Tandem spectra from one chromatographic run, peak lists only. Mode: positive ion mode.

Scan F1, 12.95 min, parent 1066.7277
#mass/charge	INTENSITY
128.8283	2
134.0588	2
138.9293	2
142.9474	2
163.0521	2
286.9901	38
306.2556	2
318.7091	3
548.0989	3
779.2541	3
802.7267	14
1066.7272	100

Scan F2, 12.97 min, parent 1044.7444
#mass/charge	INTENSITY
116.0808	2
116.0848	2
283.0186	3
288.7365	2
291.8374	2
325.9177	2
347.0456	2
520.5089	3
622.4586	2
784.7160	60
802.7267	13
882.6901	4
911.2554	2
1044.7473	100

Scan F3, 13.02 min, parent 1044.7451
#mass/charge	INTENSITY
116.0808	2
116.0846	1
264.2131	1
283.0195	3
344.3172	2
519.9266	2
520.5085	4
542.4899	2
622.4573	4
668.8115	2
784.7160	57
802.7265	13
882.6934	3
1044.7468	100

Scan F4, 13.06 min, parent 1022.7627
#mass/charge	INTENSITY
113.1224	3
128.0227	5
265.1491	5
309.3014	5
317.3940	6
520.5081	57
521.5113	100
522.5151	85
589.3127	7
762.7312	6
764.7394	25
946.2352	6

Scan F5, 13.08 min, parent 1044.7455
#mass/charge	INTENSITY
116.0806	3
116.0847	2
221.8239	1
283.0187	3
322.1790	1
502.4962	2
515.6699	1
520.5095	4
542.4904	3
622.4566	4
784.7156	62
802.7261	11
882.6936	3
1044.7463	100

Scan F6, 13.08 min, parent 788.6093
#mass/charge	INTENSITY
109.9208	21
116.1012	26
126.9996	24
135.0414	28
173.1535	100
215.2201	33
230.1274	33
253.7506	31
288.9500	32
305.9221	32
389.0188	39
598.9612	36
603.5317	51
788.6090	76

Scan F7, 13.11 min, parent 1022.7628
#mass/charge	INTENSITY
103.8678	3
166.9911	4
192.8808	5
194.2002	4
206.1527	5
284.2021	5
385.1623	6
520.5087	50
521.4711	8
521.5120	100
522.5154	86
763.7350	8
764.7375	21
899.2800	5

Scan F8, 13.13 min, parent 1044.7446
#mass/charge	INTENSITY
116.0806	2
116.0847	2
283.0191	3
401.0416	1
520.5096	2
542.4916	2
560.4974	2
622.4578	5
784.6338	2
784.7164	60
802.7265	12
882.6927	5
940.4182	1
1044.7468	100

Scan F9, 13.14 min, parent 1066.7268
#mass/charge	INTENSITY
151.0215	2
153.1742	2
208.7785	2
213.8895	2
286.9903	36
287.6960	2
308.9119	2
370.1538	3
478.2966	2
672.7913	2
802.7258	17
824.5004	2
892.5463	3
1066.7281	100

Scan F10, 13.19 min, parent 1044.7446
#mass/charge	INTENSITY
116.0809	2
116.0847	1
283.0193	3
387.2439	1
502.5028	1
520.5102	5
542.4910	4
560.5031	1
622.4589	7
748.2724	1
784.7162	73
802.7260	14
882.6912	3
1044.7467	100

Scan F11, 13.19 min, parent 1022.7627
#mass/charge	INTENSITY
300.8645	4
333.8092	4
389.6986	5
414.2214	4
492.9961	4
520.5090	49
521.4712	8
521.5122	100
521.5568	7
522.5151	72
534.5222	6
636.2640	4
764.7391	24
978.7581	5

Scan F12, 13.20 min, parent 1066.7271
#mass/charge	INTENSITY
198.8691	2
225.7517	2
286.9904	41
305.0004	3
330.7970	3
485.1641	3
541.2346	3
564.5377	3
752.0063	3
788.7314	3
802.7274	23
824.5055	4
1027.6052	3
1066.7283	100

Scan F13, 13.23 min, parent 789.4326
#mass/charge	INTENSITY
195.0840	3
195.9760	1
204.2416	1
232.0173	1
448.2072	3
488.1676	1
504.2699	2
520.3027	2
584.6790	1
675.3190	2
714.3792	3
731.3805	100

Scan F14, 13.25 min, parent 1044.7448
#mass/charge	INTENSITY
116.0806	3
283.0199	4
480.6685	1
520.5101	5
542.4916	2
606.5734	1
622.4572	3
784.7162	60
784.8022	2
802.7269	13
882.6935	2
973.1379	1
1011.1917	1
1044.7465	100

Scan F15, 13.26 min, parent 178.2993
#mass/charge	INTENSITY
76.0611	30
82.1090	28
91.0537	29
134.0963	100
149.1196	71
155.0531	52

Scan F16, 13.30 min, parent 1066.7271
#mass/charge	INTENSITY
117.9203	1
194.1113	2
286.9905	35
305.0007	2
321.0422	2
442.4445	2
487.8123	2
636.6378	2
662.4481	2
802.7271	19
824.5059	4
1004.3174	3
1066.7292	100

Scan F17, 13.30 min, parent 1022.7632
#mass/charge	INTENSITY
283.3151	4
513.5578	4
520.5088	55
521.5121	100
522.5150	92
535.5287	7
536.5291	4
552.4258	5
577.7886	4
611.8207	5
611.8804	4
763.7358	8
764.7381	19
939.4546	4

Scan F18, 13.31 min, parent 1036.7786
#mass/charge	INTENSITY
164.8520	1
180.2267	1
213.2256	2
237.9780	1
388.7756	2
497.2812	2
499.3648	2
516.5142	3
534.5255	100
534.9684	2
552.5385	2
708.6448	2
776.7505	11
1032.3986	2

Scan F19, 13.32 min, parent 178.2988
#mass/charge	INTENSITY
134.0962	100
149.1202	37
155.0527	32

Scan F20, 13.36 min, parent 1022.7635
#mass/charge	INTENSITY
254.2478	2
503.5017	2
520.5098	60
521.5131	100
522.5162	89
534.5208	2
535.5303	4
536.5342	4
539.5242	3
623.0060	2
762.7398	4
763.7378	8
764.7407	27
928.1682	2

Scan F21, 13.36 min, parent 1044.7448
#mass/charge	INTENSITY
116.0804	2
116.0854	1
283.0194	3
502.4999	1
520.5095	4
542.4501	1
542.4922	3
560.5026	1
622.4578	4
784.7164	64
790.8760	1
802.7268	15
882.6924	3
1044.7469	100

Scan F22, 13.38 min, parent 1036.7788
#mass/charge	INTENSITY
355.2971	1
376.4227	1
516.5138	2
534.5253	100
552.5366	3
682.1530	1
710.5731	1
776.7496	12
955.1266	1

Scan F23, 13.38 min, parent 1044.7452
#mass/charge	INTENSITY
101.0148	3
113.0983	3
131.9303	5
138.8828	4
227.9011	5
239.0040	5
282.0718	5
288.1532	6
493.6535	6
665.4390	7
784.7158	18
785.7183	25
786.7233	100
804.7345	24

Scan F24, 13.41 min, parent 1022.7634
#mass/charge	INTENSITY
391.0843	2
480.4874	2
503.5038	2
504.5070	3
520.5097	58
521.5131	100
522.5162	87
535.5275	6
536.5322	3
539.5248	5
540.5278	5
762.7293	3
763.7396	7
764.7410	26

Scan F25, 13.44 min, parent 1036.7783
#mass/charge	INTENSITY
516.5156	2
534.5253	100
552.5360	4
776.7496	15

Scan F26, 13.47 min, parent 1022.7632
#mass/charge	INTENSITY
503.5034	2
504.5064	3
520.5096	51
521.5130	100
522.4709	2
522.5161	77
534.5239	2
535.5297	4
536.5317	3
539.5245	3
540.5305	2
762.7313	3
763.7384	5
764.7407	22

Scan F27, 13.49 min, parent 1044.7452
#mass/charge	INTENSITY
116.0804	2
116.0854	1
283.0191	3
502.4978	1
520.5096	2
542.4925	3
560.5007	1
622.4581	4
652.0998	1
784.7161	55
802.7263	11
864.6868	1
882.6935	3
1044.7466	100

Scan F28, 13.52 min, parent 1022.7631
#mass/charge	INTENSITY
503.5020	2
504.5055	2
520.5097	54
521.5131	100
522.5161	78
522.5628	2
534.5258	3
535.5280	4
536.5327	4
539.5251	3
540.5257	3
762.7349	3
763.7375	5
764.7407	21

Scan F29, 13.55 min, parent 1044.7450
#mass/charge	INTENSITY
116.0805	2
116.0855	1
283.0192	3
409.7620	1
520.5106	3
539.5844	1
542.4923	3
622.4581	3
784.7164	57
784.8031	1
802.7269	10
882.6956	3
1044.7471	100

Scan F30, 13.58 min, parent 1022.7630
#mass/charge	INTENSITY
502.4995	3
503.4998	2
504.5063	2
520.5098	54
521.5131	100
522.4704	3
522.5162	83
535.5295	3
536.5311	3
539.5259	3
540.5269	4
762.7311	2
763.7369	6
764.7411	27

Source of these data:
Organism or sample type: Bifidobacterium longum
Acquired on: Orbitrap Fusion Lumos
Preparation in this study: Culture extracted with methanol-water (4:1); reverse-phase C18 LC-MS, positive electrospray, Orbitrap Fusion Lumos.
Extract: methanol-water (4:1)
Treatment: GR-7 (bile salt hydrolase inhibitor) with cholic acid and deoxycholic acid
Material: culture
Method: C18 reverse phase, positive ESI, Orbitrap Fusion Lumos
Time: 8 hours
Data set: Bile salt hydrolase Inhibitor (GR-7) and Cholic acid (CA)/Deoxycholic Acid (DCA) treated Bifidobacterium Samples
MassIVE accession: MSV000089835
